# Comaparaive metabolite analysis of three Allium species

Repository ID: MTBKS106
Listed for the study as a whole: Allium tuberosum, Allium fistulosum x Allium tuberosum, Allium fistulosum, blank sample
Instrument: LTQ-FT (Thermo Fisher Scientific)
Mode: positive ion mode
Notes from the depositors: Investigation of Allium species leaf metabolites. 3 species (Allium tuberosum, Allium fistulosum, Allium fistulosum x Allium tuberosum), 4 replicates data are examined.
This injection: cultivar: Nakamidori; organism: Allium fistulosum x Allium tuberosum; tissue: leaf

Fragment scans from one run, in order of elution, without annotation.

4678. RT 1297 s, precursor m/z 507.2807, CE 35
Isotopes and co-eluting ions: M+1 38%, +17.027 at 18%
VERY STRONG [over 50%]: 489.1809; 363.0977; 213.0679. STRONG [15 to 50%]: 463.0372; 374.7242; 292.8877; 474.8917; 490.2348; 421.1747; 177.1467; 360.8286; 317.1834; 425.1389; 497.8820; 352.9653. MEDIUM [4 to 15%]: 303.1449; 462.1530; 491.0134.

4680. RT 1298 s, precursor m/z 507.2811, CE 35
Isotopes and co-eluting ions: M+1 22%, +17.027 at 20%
VERY STRONG [over 50%]: 374.8656; 421.1707; 488.9622; 363.0748; 463.0915; 213.0779; 345.2498. STRONG [15 to 50%]: 470.8230; 497.7835; 469.0485; 457.9502; 490.0991; 466.1852; 292.9385; 352.1640; 461.4325; 195.1468; 386.3148.

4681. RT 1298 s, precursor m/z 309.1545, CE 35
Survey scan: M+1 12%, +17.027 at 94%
VERY STRONG [over 50%]: 281.0059; 245.0458. STRONG [15 to 50%]: 281.9986; 246.0447; 267.0315; 203.0827; 244.0205. MEDIUM [4 to 15%]: 267.9739; 201.9513; 209.1539; 291.1825; 280.0505; 265.9874; 210.2013; 175.0187; 204.0158; 176.0139; 181.1809.

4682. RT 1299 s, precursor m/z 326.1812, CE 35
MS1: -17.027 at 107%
VERY STRONG [over 50%]: 269.1716; 310.0757; 308.2943; 270.2091. STRONG [15 to 50%]: 282.0052; 279.9690; 309.0558; 311.0903; 268.1202; 188.1659; 290.2637; 266.2125. MEDIUM [4 to 15%]: 316.7664; 283.1342; 215.0320; 252.1745; 232.8899; 178.1536.

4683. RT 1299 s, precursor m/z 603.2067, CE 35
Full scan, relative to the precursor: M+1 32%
VERY STRONG [over 50%]: 586.1628. MEDIUM [4 to 15%]: 506.1806; 348.1406; 417.0974.

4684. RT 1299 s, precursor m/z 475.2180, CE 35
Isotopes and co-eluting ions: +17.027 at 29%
VERY STRONG [over 50%]: 209.1536; 457.0623. STRONG [15 to 50%]: 438.6672; 456.3723. MEDIUM [4 to 15%]: 455.5300; 230.8365; 227.2108; 249.0743; 191.1372; 421.0511; 429.1217; 466.1156; 173.0509; 195.0714; 415.1106; 384.7998; 371.2952.

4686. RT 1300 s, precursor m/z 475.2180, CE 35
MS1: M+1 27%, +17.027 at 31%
VERY STRONG [over 50%]: 209.2021; 456.9071. STRONG [15 to 50%]: 439.0559. MEDIUM [4 to 15%]: 455.9559; 438.0221; 420.8993; 249.1954; 191.1951; 153.1017; 429.0872; 230.8657; 226.7460; 389.0797; 313.0879; 431.2281; 403.0390; 194.9383; 454.2233.

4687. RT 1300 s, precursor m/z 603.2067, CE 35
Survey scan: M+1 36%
VERY STRONG [over 50%]: 586.1099. MEDIUM [4 to 15%]: 506.1944; 348.1746; 417.1570.

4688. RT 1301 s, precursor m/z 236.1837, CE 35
VERY STRONG [over 50%]: 166.2164. MEDIUM [4 to 15%]: 151.0769.

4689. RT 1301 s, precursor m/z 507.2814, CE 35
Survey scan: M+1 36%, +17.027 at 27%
VERY STRONG [over 50%]: 421.1299. STRONG [15 to 50%]: 489.2026; 463.1836; 470.6963. MEDIUM [4 to 15%]: 460.9592; 363.0667; 469.0159; 303.0667; 177.1562; 425.7640; 478.9215; 474.9715; 345.1966; 490.8274; 304.2908; 178.1171; 375.3715; 403.0573.

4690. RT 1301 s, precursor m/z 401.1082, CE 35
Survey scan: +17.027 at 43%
VERY STRONG [over 50%]: 384.9983. STRONG [15 to 50%]: 383.0628; 386.0208; 386.9686; 355.2722; 376.9771; 357.2017. MEDIUM [4 to 15%]: 368.0981; 312.1429; 320.1805; 374.8533; 211.0428; 301.3053; 279.8530; 314.0939; 331.3692; 286.2261; 326.0977.

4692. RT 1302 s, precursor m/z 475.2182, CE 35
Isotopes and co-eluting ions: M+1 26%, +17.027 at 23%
VERY STRONG [over 50%]: 209.1251. STRONG [15 to 50%]: 457.2802. MEDIUM [4 to 15%]: 439.2199; 438.3649; 249.0460; 230.9824; 191.2004; 153.0431; 173.1249.

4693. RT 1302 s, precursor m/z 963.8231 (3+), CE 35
VERY STRONG [over 50%]: 928.5486; 1387.7920. STRONG [15 to 50%]: 1034.5133; 1855.7958; 925.4323; 517.8882; 767.3820; 1061.8870; 1500.5979; 1344.4686. MEDIUM [4 to 15%]: 1097.6909; 919.6675; 695.3931; 1225.9355; 567.3726; 1062.6226; 596.3098; 696.4990.

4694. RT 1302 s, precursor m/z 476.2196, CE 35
VERY STRONG [over 50%]: 457.7204; 458.3398; 314.2207; 434.9137; 459.2184. STRONG [15 to 50%]: 430.0310; 209.1552; 402.7850; 347.2766; 210.1389; 313.0759; 328.8187; 415.7843; 274.0888; 413.1888; 460.4657; 371.2682; 412.0948.

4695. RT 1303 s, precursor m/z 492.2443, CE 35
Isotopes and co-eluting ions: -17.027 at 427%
VERY STRONG [over 50%]: 474.1546. STRONG [15 to 50%]: 474.9734; 330.0949; 181.1749; 331.2328; 448.3404; 477.1281; 446.0786; 363.1103; 394.1350; 177.0325; 209.0590. MEDIUM [4 to 15%]: 450.9490; 461.1219; 378.0414; 329.1996; 464.2339; 437.8956.

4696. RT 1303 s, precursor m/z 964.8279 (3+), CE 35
VERY STRONG [over 50%]: 929.2079; 1388.0375; 928.3958. STRONG [15 to 50%]: 1034.4556; 925.7706; 1388.7238; 1062.2356; 518.0662; 1856.8713; 1855.8407; 1035.5885; 1344.5890; 1501.5511; 1500.5929; 767.3856; 773.9265. MEDIUM [4 to 15%]: 919.5756; 1162.4807.

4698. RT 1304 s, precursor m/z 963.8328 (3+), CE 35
VERY STRONG [over 50%]: 928.5727; 1387.8241. STRONG [15 to 50%]: 1034.3826; 1062.1543; 1855.8435; 925.5258; 767.3575; 1500.6295; 1344.4681. MEDIUM [4 to 15%]: 919.4301; 1856.9449; 517.9102; 773.4183; 1162.0209; 439.3128; 1501.6732; 1225.8344; 567.3369.

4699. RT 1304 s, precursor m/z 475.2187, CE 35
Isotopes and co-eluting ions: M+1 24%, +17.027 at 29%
VERY STRONG [over 50%]: 209.0197; 457.0087. STRONG [15 to 50%]: 438.8075. MEDIUM [4 to 15%]: 191.1798; 456.1945; 230.9250; 420.8206; 313.2100; 227.2695; 312.1256; 153.1551; 431.2370; 403.4173; 249.1978; 454.0694; 428.9649; 353.9390; 458.5049.

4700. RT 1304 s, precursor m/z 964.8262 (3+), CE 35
VERY STRONG [over 50%]: 928.6209; 1388.0259. STRONG [15 to 50%]: 1034.5514; 925.6882; 1062.6621; 1855.8995; 518.0441. MEDIUM [4 to 15%]: 1388.7333; 767.3840; 1035.4836; 929.6080; 1856.8903; 919.6210; 1500.5542; 1061.8506; 773.5995; 1345.5131; 1501.5905.

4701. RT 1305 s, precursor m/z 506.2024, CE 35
VERY STRONG [over 50%]: 344.2533; 488.2784; 473.8979; 420.1140; 177.1790. STRONG [15 to 50%]: 308.0611; 487.5437; 464.9059; 378.2769; 415.9444; 497.0363; 293.1699; 489.8618; 303.2144; 402.0600; 461.4663; 462.2336; 452.3593.

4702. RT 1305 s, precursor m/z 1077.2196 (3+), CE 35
VERY STRONG [over 50%]: 1006.3765; 501.8203; 1129.2925; 1120.6786; 1000.2844. STRONG [15 to 50%]: 836.9857; 949.8280; 1130.1614; 1480.4432; 893.4666; 1178.7639; 1054.4231; 694.5065; 854.0861; 502.4563. MEDIUM [4 to 15%]: 1047.4196; 1539.6736; 638.3649.

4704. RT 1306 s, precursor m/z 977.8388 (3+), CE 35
VERY STRONG [over 50%]: 928.5876; 1379.8409. STRONG [15 to 50%]: 1075.4851; 1855.9225. MEDIUM [4 to 15%]: 808.3801; 1061.9126; 538.4443; 1344.4670; 1500.5726; 1097.4722; 920.2081; 480.3814; 1076.4346; 715.9874; 1225.9231; 793.9393; 1501.5887.

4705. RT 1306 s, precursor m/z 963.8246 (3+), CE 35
VERY STRONG [over 50%]: 928.5245; 1387.8240. STRONG [15 to 50%]: 1062.0950; 1034.5027; 925.3571; 1855.8333; 767.3570; 919.4637; 517.8800. MEDIUM [4 to 15%]: 1500.5582; 1225.9900; 439.2945; 567.3068; 1097.5295; 1344.4166; 695.2765; 773.4617; 596.3829.

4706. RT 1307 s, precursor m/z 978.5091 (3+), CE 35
VERY STRONG [over 50%]: 929.0836; 1380.3324; 928.4084; 1075.5641. STRONG [15 to 50%]: 1379.5817; 538.4828; 1062.1254; 1500.5902; 808.4128; 1855.8236; 1076.5726; 1856.8690. MEDIUM [4 to 15%]: 1344.5363; 920.5458; 1345.5255; 608.3569; 793.9590; 1501.6959.

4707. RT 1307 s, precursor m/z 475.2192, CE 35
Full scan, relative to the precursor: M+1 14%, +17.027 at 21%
VERY STRONG [over 50%]: 456.7977; 209.0211. STRONG [15 to 50%]: 428.7295; 227.0724; 430.9026. MEDIUM [4 to 15%]: 443.0726; 195.1750; 466.8761; 439.8386; 393.8547; 191.1489; 459.4145; 466.1140; 389.1557; 377.1327; 451.1009; 369.0146; 138.9052.

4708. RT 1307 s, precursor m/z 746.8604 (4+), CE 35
VERY STRONG [over 50%]: 821.0172. STRONG [15 to 50%]: 942.7297; 551.4351; 993.6765; 992.9277; 822.0009. MEDIUM [4 to 15%]: 887.3233; 870.6605; 614.1866; 943.5732; 1000.4092; 663.5710; 664.4473; 792.5024; 571.4095; 914.1958; 570.6998; 623.1866.

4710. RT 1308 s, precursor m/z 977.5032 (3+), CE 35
VERY STRONG [over 50%]: 1379.8368; 928.3854. STRONG [15 to 50%]: 1075.5688; 1855.8015; 1062.1438; 929.0292; 538.3563; 1344.5396; 808.4031; 1500.5782. MEDIUM [4 to 15%]: 1856.9104; 793.9818; 480.3577; 715.9941; 608.4053; 737.3561; 1097.6810; 903.4656.

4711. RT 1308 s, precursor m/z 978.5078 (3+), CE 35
VERY STRONG [over 50%]: 928.6630; 1380.3903. STRONG [15 to 50%]: 1075.5273; 1379.6145; 538.4285; 1855.7986; 808.3536. MEDIUM [4 to 15%]: 929.5234; 1076.6497; 1062.6624; 1856.7819; 1500.6584; 1344.4916; 1061.9379; 480.3075; 1501.6365; 1097.7780; 1345.5577.

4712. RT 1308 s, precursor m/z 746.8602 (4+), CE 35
VERY STRONG [over 50%]: 820.7983; 821.5823. STRONG [15 to 50%]: 551.4184; 993.1479; 942.3120; 887.3513; 614.4654; 942.9653; 663.9297; 1000.4209; 1227.5060; 914.1296. MEDIUM [4 to 15%]: 444.2361; 701.4390; 792.5215; 993.9439; 570.7582; 565.5303.

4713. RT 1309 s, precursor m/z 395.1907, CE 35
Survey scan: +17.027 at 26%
VERY STRONG [over 50%]: 379.9923; 379.2369; 377.1752; 367.4505. STRONG [15 to 50%]: 380.9974; 351.1059; 353.9877; 349.0779; 365.2926; 300.8306. MEDIUM [4 to 15%]: 339.0816; 311.1257; 378.4592; 390.9108; 253.0500; 336.7570; 163.1088; 206.9753.

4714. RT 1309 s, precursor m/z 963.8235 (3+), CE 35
VERY STRONG [over 50%]: 928.3763; 1387.9230; 929.0308; 1062.0651. STRONG [15 to 50%]: 1034.4484; 1855.7670; 925.5400; 767.3958; 1344.4220; 517.8298; 1856.9344; 1500.5974; 1388.8873. MEDIUM [4 to 15%]: 1097.7003; 439.3389; 919.5397; 1226.2672; 823.1173.

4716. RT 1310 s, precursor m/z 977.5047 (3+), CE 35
VERY STRONG [over 50%]: 928.5550; 1379.8026. STRONG [15 to 50%]: 1075.4604; 1855.8571; 808.4156. MEDIUM [4 to 15%]: 538.3393; 1061.9338; 1344.4415; 1500.6166; 1076.4907; 919.7026; 1856.8782; 480.3400; 1097.4341; 737.4818; 793.7823; 1501.7568.

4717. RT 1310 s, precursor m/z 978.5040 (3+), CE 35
VERY STRONG [over 50%]: 928.6673; 1380.3856. STRONG [15 to 50%]: 1075.5094; 1379.6864; 538.5485; 808.3654; 1856.8314; 1062.6499; 1855.7830; 1076.5195. MEDIUM [4 to 15%]: 929.5977; 1344.5143; 1345.5399; 793.8374; 919.8165; 1500.5667; 1501.6067; 1061.7495.

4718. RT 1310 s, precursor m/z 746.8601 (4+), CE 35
VERY STRONG [over 50%]: 820.7611; 821.5648; 551.3938. STRONG [15 to 50%]: 993.2502; 942.4626; 887.3776; 614.3670; 663.7507; 1000.4200; 914.1155; 792.5733. MEDIUM [4 to 15%]: 933.6179; 943.1468; 870.3246; 1227.5872; 1129.5266; 444.1844; 664.4457.

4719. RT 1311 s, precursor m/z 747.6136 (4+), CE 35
VERY STRONG [over 50%]: 821.0410. STRONG [15 to 50%]: 993.1115; 943.1042; 551.5034; 822.0652; 942.3349; 887.3150; 663.9319; 614.2451. MEDIUM [4 to 15%]: 444.3123; 570.9639; 1000.4225; 994.0632; 914.2885; 662.6379; 870.6622; 984.0664; 888.3508.

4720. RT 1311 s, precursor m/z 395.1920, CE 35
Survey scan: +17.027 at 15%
VERY STRONG [over 50%]: 378.9990; 379.9450; 377.1180; 380.9444. STRONG [15 to 50%]: 367.2841; 351.3961; 233.2517; 207.2665; 338.9696; 305.7113; 350.2236; 363.1794; 265.9572; 366.4351; 349.1967; 390.8664; 253.0899. MEDIUM [4 to 15%]: 293.1161.

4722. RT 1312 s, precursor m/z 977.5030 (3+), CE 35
VERY STRONG [over 50%]: 928.5900; 1379.8062. STRONG [15 to 50%]: 1075.5933; 1855.8986; 538.3890; 1061.9260. MEDIUM [4 to 15%]: 808.3318; 1344.4601; 1500.6224; 1062.6229; 919.6319; 1856.8289; 715.9952; 480.3395; 793.8923; 1097.7050; 903.5134; 608.5482.

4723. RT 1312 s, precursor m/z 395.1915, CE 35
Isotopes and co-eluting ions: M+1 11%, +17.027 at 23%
VERY STRONG [over 50%]: 379.8875; 380.9065; 378.9605. STRONG [15 to 50%]: 377.0524; 337.1808; 339.2751; 315.2425; 251.1139; 311.0988. MEDIUM [4 to 15%]: 378.0692; 351.1753; 354.0337; 351.8916; 338.2213; 350.2122; 275.2276; 280.1072; 303.1568.

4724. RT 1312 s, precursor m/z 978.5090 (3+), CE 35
VERY STRONG [over 50%]: 1380.2618; 928.4277; 929.1177; 1075.5183. STRONG [15 to 50%]: 538.4166; 1062.1603; 1076.5702; 1379.4698; 808.4399; 1856.7885; 1855.8348; 1500.6039; 1344.5359. MEDIUM [4 to 15%]: 715.8611; 794.1809; 1501.6279; 1097.7205; 608.3496.

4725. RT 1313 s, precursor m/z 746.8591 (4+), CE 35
VERY STRONG [over 50%]: 820.8121; 821.5107. STRONG [15 to 50%]: 942.4194; 551.2646; 992.8184; 887.3008; 993.6320; 663.8405; 943.2444; 792.4738; 614.3367; 1227.6981; 1000.3442; 662.4774; 551.9363; 570.9406. MEDIUM [4 to 15%]: 1001.4716; 913.9854.

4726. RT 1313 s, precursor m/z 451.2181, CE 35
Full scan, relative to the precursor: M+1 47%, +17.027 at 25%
VERY STRONG [over 50%]: 432.2548; 407.0981. STRONG [15 to 50%]: 365.0308; 433.0621; 405.0820; 435.1248. MEDIUM [4 to 15%]: 421.3361; 409.1386; 384.2093; 414.2272; 436.9739; 444.0100; 349.3471; 333.0526; 415.3485; 355.9370; 441.7035; 395.9395.

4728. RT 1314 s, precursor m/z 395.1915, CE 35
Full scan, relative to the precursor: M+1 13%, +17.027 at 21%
VERY STRONG [over 50%]: 380.9976; 380.0725; 378.8267. STRONG [15 to 50%]: 367.1461; 353.3507; 376.9520; 363.2913; 339.1904; 337.1135; 311.1094; 248.9084; 232.9864; 349.0433. MEDIUM [4 to 15%]: 385.2670; 216.9586; 365.3387; 328.8145; 231.0900.

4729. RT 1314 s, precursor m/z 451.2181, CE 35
VERY STRONG [over 50%]: 432.3815. STRONG [15 to 50%]: 407.0409; 365.0012; 363.1623; 433.2849. MEDIUM [4 to 15%]: 435.9736; 434.1741; 404.8535; 339.0848; 414.2935; 421.2878; 289.3144; 379.3307; 409.8642; 434.9516; 415.4693; 342.1868; 386.1740.

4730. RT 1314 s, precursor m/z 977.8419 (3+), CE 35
VERY STRONG [over 50%]: 928.5468; 1379.8037. STRONG [15 to 50%]: 1075.4888; 1855.7489; 538.2752; 1061.9772; 1500.6002. MEDIUM [4 to 15%]: 808.3234; 1344.5070; 920.0064; 715.8635; 793.9457; 1068.2725; 1856.7579; 1076.5068; 1501.5267; 1226.3353.

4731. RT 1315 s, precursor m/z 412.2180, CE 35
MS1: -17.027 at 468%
VERY STRONG [over 50%]: 283.0756; 397.1217; 243.0859. STRONG [15 to 50%]: 324.9811; 394.1820; 395.9579; 343.7031; 337.1622; 308.8636; 368.1029; 265.7453; 395.0851. MEDIUM [4 to 15%]: 381.3285; 318.1100; 379.9636; 402.7982; 400.1823; 352.2536.

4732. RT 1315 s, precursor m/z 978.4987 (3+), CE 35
VERY STRONG [over 50%]: 928.6932; 1380.3082. STRONG [15 to 50%]: 1075.5156; 1062.3088; 538.5070; 808.4506; 929.5033; 1076.5676; 1856.8422. MEDIUM [4 to 15%]: 1500.7726; 1344.6008; 1855.8849; 920.7672; 480.3336; 794.2825; 1097.8013; 1063.0221; 1857.9579.

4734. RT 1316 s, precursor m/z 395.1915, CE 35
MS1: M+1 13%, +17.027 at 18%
VERY STRONG [over 50%]: 380.0558; 378.9594. STRONG [15 to 50%]: 377.0755; 381.0256; 215.0574; 310.9990. MEDIUM [4 to 15%]: 336.9887; 265.2090; 366.8600; 352.1047; 373.1985; 386.9930; 216.9102; 348.9913; 374.9903; 365.0124; 390.9203; 340.2382.

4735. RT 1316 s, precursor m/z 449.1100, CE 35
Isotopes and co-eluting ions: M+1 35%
VERY STRONG [over 50%]: 405.0385. MEDIUM [4 to 15%]: 363.1374; 296.2228.

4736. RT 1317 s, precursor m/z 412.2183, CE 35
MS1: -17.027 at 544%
VERY STRONG [over 50%]: 282.9486; 243.0330; 396.9566; 395.8964; 344.0855. STRONG [15 to 50%]: 337.0920; 394.0222; 325.1136; 402.7099; 367.8704; 374.3979; 367.1228. MEDIUM [4 to 15%]: 380.1718; 209.0658; 348.2227; 381.3707; 170.1909; 343.0254.

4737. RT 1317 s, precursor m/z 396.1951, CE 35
VERY STRONG [over 50%]: 381.0179. STRONG [15 to 50%]: 379.9341. MEDIUM [4 to 15%]: 365.2338; 368.2530; 295.1185; 352.2004; 382.0213; 370.0260; 268.2193; 312.9769; 311.0659; 250.1093; 386.9157; 353.1535; 374.9466; 337.1168; 341.1191; 234.9077.

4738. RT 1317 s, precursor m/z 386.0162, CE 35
VERY STRONG [over 50%]: 370.8921; 352.8961; 350.0334. STRONG [15 to 50%]: 367.9112; 354.9052. MEDIUM [4 to 15%]: 367.2821; 370.1601; 339.0721; 337.9947.

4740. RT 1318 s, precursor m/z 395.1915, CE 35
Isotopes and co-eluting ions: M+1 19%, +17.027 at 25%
VERY STRONG [over 50%]: 379.9650; 378.9389. STRONG [15 to 50%]: 380.9330; 377.0772; 231.0413; 367.1215; 363.2032; 339.1590. MEDIUM [4 to 15%]: 311.0536; 352.1134; 365.2563; 325.0681; 332.9866; 390.9097; 354.2878; 350.9312; 217.2668; 215.0898.

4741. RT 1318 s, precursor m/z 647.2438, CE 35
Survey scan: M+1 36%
VERY STRONG [over 50%]: 629.2059; 494.2650; 351.9763; 484.6898; 485.3233; 628.4247. STRONG [15 to 50%]: 452.8489; 434.3513; 190.0767; 495.2107; 367.3152; 556.8342; 450.2542; 425.3348; 554.9781; 603.2045; 513.6007; 530.1317.

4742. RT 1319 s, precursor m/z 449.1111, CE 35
VERY STRONG [over 50%]: 405.0109; 296.2697. MEDIUM [4 to 15%]: 328.2677; 363.1055; 431.1086; 278.3058; 336.0029; 403.0678.

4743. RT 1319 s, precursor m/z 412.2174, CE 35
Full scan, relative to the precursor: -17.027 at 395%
VERY STRONG [over 50%]: 396.9242; 243.0531; 395.7791; 325.1913. STRONG [15 to 50%]: 283.0093; 351.8872; 381.1469; 343.8699; 393.6540; 326.2510; 394.3064; 367.4282; 337.0233; 384.2065; 177.0270. MEDIUM [4 to 15%]: 130.1734; 375.7118; 397.9728.

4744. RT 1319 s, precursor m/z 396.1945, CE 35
VERY STRONG [over 50%]: 380.9027; 365.2455. STRONG [15 to 50%]: 382.0291; 367.9947; 313.1411; 378.9368; 377.9579. MEDIUM [4 to 15%]: 379.9737; 374.1319; 351.9749; 337.2562; 369.0374; 146.0179; 305.1735; 387.6516; 355.0996; 366.9283; 339.0130.

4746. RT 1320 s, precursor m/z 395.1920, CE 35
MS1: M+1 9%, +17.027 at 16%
VERY STRONG [over 50%]: 379.8775; 381.0925; 376.9609. STRONG [15 to 50%]: 378.9389; 349.3177; 363.2321; 311.0878; 322.7598; 352.9893. MEDIUM [4 to 15%]: 337.1319; 351.2617; 314.1335; 221.1639; 268.1748; 375.1408; 217.1460; 386.9127; 335.0120.

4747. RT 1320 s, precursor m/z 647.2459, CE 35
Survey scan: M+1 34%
VERY STRONG [over 50%]: 628.9663; 494.2282; 484.7638. STRONG [15 to 50%]: 450.2755; 513.9546; 495.4698; 190.1784; 550.5734; 453.0696; 351.9832; 622.7397; 303.1775; 557.0187; 576.8323; 451.2914; 530.1827; 603.4076; 434.7700.

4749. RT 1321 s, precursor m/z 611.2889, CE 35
VERY STRONG [over 50%]: 398.1960; 449.2041. STRONG [15 to 50%]: 448.2683; 397.2396; 578.2619; 450.2026; 399.2524. MEDIUM [4 to 15%]: 195.0880; 437.2045; 366.2361; 369.2214; 579.4024; 436.2766; 365.2484; 236.1343; 368.1623; 593.2458.

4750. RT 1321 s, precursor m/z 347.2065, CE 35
VERY STRONG [over 50%]: 260.1492. STRONG [15 to 50%]: 329.2350; 328.2933; 332.1769; 261.2984. MEDIUM [4 to 15%]: 340.0093; 321.9237; 185.1567; 301.0153; 257.0891; 338.0994; 315.2084; 310.1100; 200.9994; 273.2377; 319.8800; 167.1370; 262.2684.

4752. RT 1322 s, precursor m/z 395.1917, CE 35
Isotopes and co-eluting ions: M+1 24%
VERY STRONG [over 50%]: 379.0276; 380.9200; 379.9525. STRONG [15 to 50%]: 377.1336; 351.0755; 363.2428; 337.2004; 349.1964; 250.9394. MEDIUM [4 to 15%]: 376.3094; 239.1124; 263.2502; 366.6604; 213.1919; 324.9874; 297.0995; 327.2711; 340.1543.

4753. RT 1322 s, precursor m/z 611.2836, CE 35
VERY STRONG [over 50%]: 398.2792; 449.2426. STRONG [15 to 50%]: 397.2800; 448.1641; 578.2877; 450.3037; 399.2847. MEDIUM [4 to 15%]: 195.1196; 366.2161; 437.2046; 369.2456; 579.3308; 196.1853; 236.1796; 436.2844; 368.2043; 365.2124; 593.2700.

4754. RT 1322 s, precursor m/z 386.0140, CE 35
VERY STRONG [over 50%]: 370.8447; 349.9958; 352.9513; 367.7534. STRONG [15 to 50%]: 354.9042. MEDIUM [4 to 15%]: 339.0007; 337.9863; 352.0604.

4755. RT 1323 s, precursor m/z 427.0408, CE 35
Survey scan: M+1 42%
VERY STRONG [over 50%]: 411.0717. STRONG [15 to 50%]: 297.0975; 278.1188; 390.9313. MEDIUM [4 to 15%]: 409.0559; 265.1342; 325.1302; 339.0263; 367.2023; 412.1431; 396.1033; 375.4152; 408.2486; 394.9532; 409.8579; 177.1525; 338.1090; 383.1893.

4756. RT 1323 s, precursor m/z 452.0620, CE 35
VERY STRONG [over 50%]: 296.1870; 433.2105; 434.4015. STRONG [15 to 50%]: 408.2464; 298.2084; 405.9848; 429.6646; 437.4646; 297.2283; 404.8846. MEDIUM [4 to 15%]: 411.1478; 352.7904; 422.9415; 424.9773; 436.3363; 388.0170; 332.2149; 387.0700.

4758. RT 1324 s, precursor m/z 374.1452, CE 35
VERY STRONG [over 50%]: 338.8779; 320.8967; 127.1304. STRONG [15 to 50%]: 302.8940; 330.3551; 249.0877. MEDIUM [4 to 15%]: 230.9787; 217.0725; 265.9529; 338.0962; 199.0150; 356.1897; 327.9862; 171.0499; 248.1062; 357.9799; 195.0697; 157.1183.

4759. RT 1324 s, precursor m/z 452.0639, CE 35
VERY STRONG [over 50%]: 433.2790; 296.2337. STRONG [15 to 50%]: 434.1698; 408.2561; 407.2724. MEDIUM [4 to 15%]: 302.0486; 415.4971; 389.3798; 416.3243; 325.0023; 269.8658; 411.0525; 393.1071; 346.0087; 280.1895; 359.2487; 338.1299; 298.2881.

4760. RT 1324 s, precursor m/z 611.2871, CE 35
VERY STRONG [over 50%]: 449.2662; 398.2715. STRONG [15 to 50%]: 448.2322; 397.3337; 578.2610; 450.2581; 399.2275. MEDIUM [4 to 15%]: 437.2002; 195.0234; 366.2750; 369.1422; 579.3207; 236.1242; 196.0777; 436.2342; 365.2585; 577.6246; 593.2453.

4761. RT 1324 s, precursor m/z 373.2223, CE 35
VERY STRONG [over 50%]: 175.2002; 211.1209. STRONG [15 to 50%]: 357.0345; 355.1696; 193.1234. MEDIUM [4 to 15%]: 344.7957; 363.6707; 133.1471; 205.0255; 338.2074; 327.0669; 357.9674; 329.7339; 119.1356; 283.2648; 341.2784; 337.1581; 274.2234.

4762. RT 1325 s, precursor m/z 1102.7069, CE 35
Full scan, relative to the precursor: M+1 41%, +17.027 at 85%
VERY STRONG [over 50%]: 665.2587; 666.4014. STRONG [15 to 50%]: 647.3622; 1084.6615; 1044.5161; 486.2415; 485.2731; 1083.6355. MEDIUM [4 to 15%]: 648.4742; 892.4852; 339.2076; 607.2437; 1043.4097; 608.3539; 971.5486; 598.3610; 504.0779; 632.2154.

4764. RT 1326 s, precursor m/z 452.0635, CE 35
VERY STRONG [over 50%]: 433.2153; 296.2568. STRONG [15 to 50%]: 434.1795; 408.9813; 415.2354; 370.1490; 407.9918; 437.0378; 406.0493; 328.2881; 398.2196; 362.1136; 396.7845; 368.0853; 393.8755; 391.8250; 244.2657; 438.0029.

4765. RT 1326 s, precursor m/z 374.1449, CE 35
VERY STRONG [over 50%]: 338.9108. STRONG [15 to 50%]: 320.9666; 217.1514; 127.0653; 249.1371; 230.9781. MEDIUM [4 to 15%]: 266.0514; 248.1746; 212.7900; 199.0541; 350.8948; 332.3063; 303.1483.

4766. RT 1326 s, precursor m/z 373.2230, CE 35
VERY STRONG [over 50%]: 211.0545. STRONG [15 to 50%]: 356.9633; 355.0934; 193.0345; 119.1388. MEDIUM [4 to 15%]: 327.1360; 205.1316; 282.9831; 329.1200; 333.0988; 341.9182; 314.1083; 284.0537.

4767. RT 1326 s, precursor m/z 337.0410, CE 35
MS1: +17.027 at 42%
VERY STRONG [over 50%]: 197.1293; 319.1076. STRONG [15 to 50%]: 215.1546; 301.0559; 320.9625. MEDIUM [4 to 15%]: 212.9763; 123.0643; 276.9229; 183.0212; 117.0851; 201.0626; 262.9536; 283.0018; 155.0437; 227.0985; 153.1451; 169.1180; 230.9157.
